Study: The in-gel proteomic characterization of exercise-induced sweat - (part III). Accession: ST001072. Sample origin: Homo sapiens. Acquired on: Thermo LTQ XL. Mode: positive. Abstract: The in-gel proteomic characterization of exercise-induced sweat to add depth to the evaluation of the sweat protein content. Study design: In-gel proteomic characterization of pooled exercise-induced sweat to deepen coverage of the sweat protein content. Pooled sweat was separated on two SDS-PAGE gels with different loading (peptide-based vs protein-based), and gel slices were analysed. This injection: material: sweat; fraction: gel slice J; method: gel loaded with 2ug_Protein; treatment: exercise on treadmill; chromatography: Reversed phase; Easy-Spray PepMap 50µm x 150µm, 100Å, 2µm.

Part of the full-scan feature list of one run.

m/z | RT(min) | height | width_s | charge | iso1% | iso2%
1473.592 | 38.04 | 2.4e5 | 35 | - | - | -
1615.697 | 38.04 | 2.2e5 | 39 | 1 | 106 | -
815.793 | 38.04 | 2.0e5 | 31 | - | - | -
1165.784 | 38.04 | 2.0e5 | 44 | - | - | -
984.669 | 38.04 | 1.7e5 | 43 | - | - | -
1203.907 | 38.14 | 2.8e5 | 35 | 3 | 177 | -
992.058 | 38.14 | 2.7e5 | 53 | - | - | -
1160.130 | 38.14 | 1.7e5 | 33 | - | - | -
1201.570 | 38.23 | 4.2e5 | 54 | - | - | -
526.761 | 38.23 | 4.0e5 | 109 | - | - | -
770.377 | 38.23 | 4.0e5 | 220 | - | - | -
1201.319 | 38.23 | 2.9e5 | 58 | 1 | 89 | -
385.692 | 38.23 | 2.2e5 | 86 | - | - | -
676.663 | 38.23 | 2.1e5 | 44 | - | - | -
709.870 | 38.23 | 1.8e5 | 110 | - | - | -
946.488 | 38.23 | 1.6e5 | 70 | - | - | -
691.380 | 38.23 | 1.2e5 | 33 | - | - | -
1236.629 | 38.33 | 3.8e5 | 98 | 1 | 56 | -
732.883 | 38.33 | 3.5e5 | 106 | - | - | -
999.491 | 38.33 | 3.5e5 | 42 | - | - | -
640.681 | 38.33 | 3.4e5 | 81 | - | - | -
949.829 | 38.33 | 3.3e5 | 76 | 3 | 86 | -
994.660 | 38.33 | 2.4e5 | 49 | - | - | -
917.993 | 38.33 | 1.8e5 | 110 | - | - | -
893.456 | 38.33 | 1.6e5 | 70 | - | - | -
410.018 | 38.33 | 1.1e5 | 81 | - | - | -
635.360 | 38.50 | 2.2e5 | 32 | - | - | -
657.815 | 38.50 | 1.8e5 | 22 | - | - | -
1260.817 | 38.50 | 1.3e5 | 36 | - | - | -
1293.646 | 38.60 | 1.4e5 | 75 | - | - | -
992.458 | 38.60 | 1.2e5 | 32 | - | - | -
1277.175 | 38.60 | 8.5e4 | 70 | - | - | -
692.366 | 38.60 | 8.2e4 | 38 | - | - | -
650.334 | 38.69 | 1.8e5 | 59 | - | - | -
812.796 | 38.69 | 1.7e5 | 92 | - | - | -
653.376 | 38.69 | 1.3e5 | 54 | - | - | -
1308.613 | 38.69 | 9.6e4 | 65 | - | - | -
680.079 | 38.77 | 4.3e5 | 15 | 2 | 50 | -
680.328 | 38.77 | 4.0e5 | 27 | - | - | -
640.347 | 38.77 | 2.8e5 | 85 | - | - | -
1029.562 | 38.77 | 2.6e5 | 15 | - | - | -
679.829 | 38.77 | 2.5e5 | 32 | - | - | -
404.191 | 38.77 | 2.4e5 | 15 | - | - | -
440.235 | 38.77 | 2.3e5 | 21 | - | - | -
699.721 | 38.77 | 1.3e5 | 54 | - | - | -
583.654 | 38.77 | 1.0e5 | 36 | - | - | -
507.254 | 38.85 | 3.9e5 | 49 | - | - | -
987.270 | 38.85 | 2.2e5 | 27 | - | - | -
639.847 | 38.85 | 2.0e5 | 37 | - | - | -
946.822 | 38.85 | 2.0e5 | 75 | - | - | -
687.588 | 38.93 | 3.4e5 | 22 | - | - | -
970.489 | 38.93 | 9.1e4 | 43 | - | - | -
963.860 | 39.04 | 3.0e5 | 22 | - | - | -
1014.994 | 39.04 | 2.5e5 | 32 | - | - | -
811.796 | 39.04 | 1.6e5 | 32 | - | - | -
636.302 | 39.04 | 9.9e4 | 39 | - | - | -
828.436 | 39.14 | 2.2e5 | 21 | - | - | -
650.820 | 39.14 | 1.2e5 | 33 | - | - | -
1085.653 | 39.14 | 8.8e4 | 33 | - | - | -
830.938 | 39.22 | 3.1e5 | 27 | 2 | 156 | -
1065.584 | 39.22 | 2.4e5 | 21 | - | - | -
605.302 | 39.22 | 1.8e5 | 21 | - | - | -
677.499 | 39.22 | 1.7e5 | 86 | - | - | -
994.506 | 39.22 | 1.5e5 | 21 | - | - | -
658.315 | 39.22 | 1.4e5 | 65 | - | - | -
583.320 | 39.22 | 1.0e5 | 27 | - | - | -
995.058 | 39.22 | 9.1e4 | 33 | - | - | -
1023.053 | 39.30 | 2.5e5 | 22 | 2 | 149 | -
665.798 | 39.30 | 2.0e5 | 81 | - | - | -
771.380 | 39.30 | 1.5e5 | 81 | - | - | -
554.308 | 39.30 | 1.3e5 | 22 | - | - | -
355.069 | 39.30 | 1.2e5 | 71 | - | - | -
930.971 | 39.65 | 4.3e5 | 64 | - | - | -
800.377 | 39.65 | 2.9e5 | 57 | - | - | -
742.412 | 39.71 | 4.2e5 | 20 | - | - | -
514.321 | 39.71 | 4.2e5 | 24 | - | - | -
396.223 | 39.71 | 4.1e5 | 30 | - | - | -
670.332 | 39.71 | 4.0e5 | 30 | - | - | -
741.433 | 39.71 | 3.8e5 | 23 | - | - | -
614.328 | 39.71 | 3.8e5 | 24 | - | - | -
891.434 | 39.71 | 3.7e5 | 16 | - | - | -
839.688 | 39.71 | 3.7e5 | 17 | - | - | -
1364.688 | 39.71 | 3.7e5 | 116 | - | - | -
700.118 | 39.71 | 3.2e5 | 86 | 2 | 129 | -
1391.748 | 39.71 | 3.2e5 | 20 | - | - | -
908.629 | 39.71 | 3.2e5 | 20 | - | - | -
618.307 | 39.71 | 2.4e5 | 41 | 3 | 143 | -
980.476 | 39.71 | 2.3e5 | 155 | - | - | -
869.444 | 39.77 | 3.7e5 | 122 | - | - | -
470.332 | 39.77 | 3.7e5 | 30 | - | - | -
733.384 | 39.77 | 3.3e5 | 186 | - | - | -
456.280 | 39.77 | 2.0e5 | 64 | - | - | -
491.243 | 39.77 | 1.5e5 | 111 | - | - | -
714.363 | 39.77 | 1.1e5 | 52 | - | - | -
945.932 | 39.84 | 3.3e5 | 24 | - | - | -
700.869 | 39.84 | 2.9e5 | 53 | - | - | -
1228.953 | 39.84 | 2.8e5 | 20 | - | - | -
1891.224 | 39.84 | 2.8e5 | 30 | - | - | -
1260.486 | 39.91 | 3.4e5 | 46 | 3 | 120 | -
742.621 | 39.91 | 2.5e5 | 29 | 2 | 111 | -
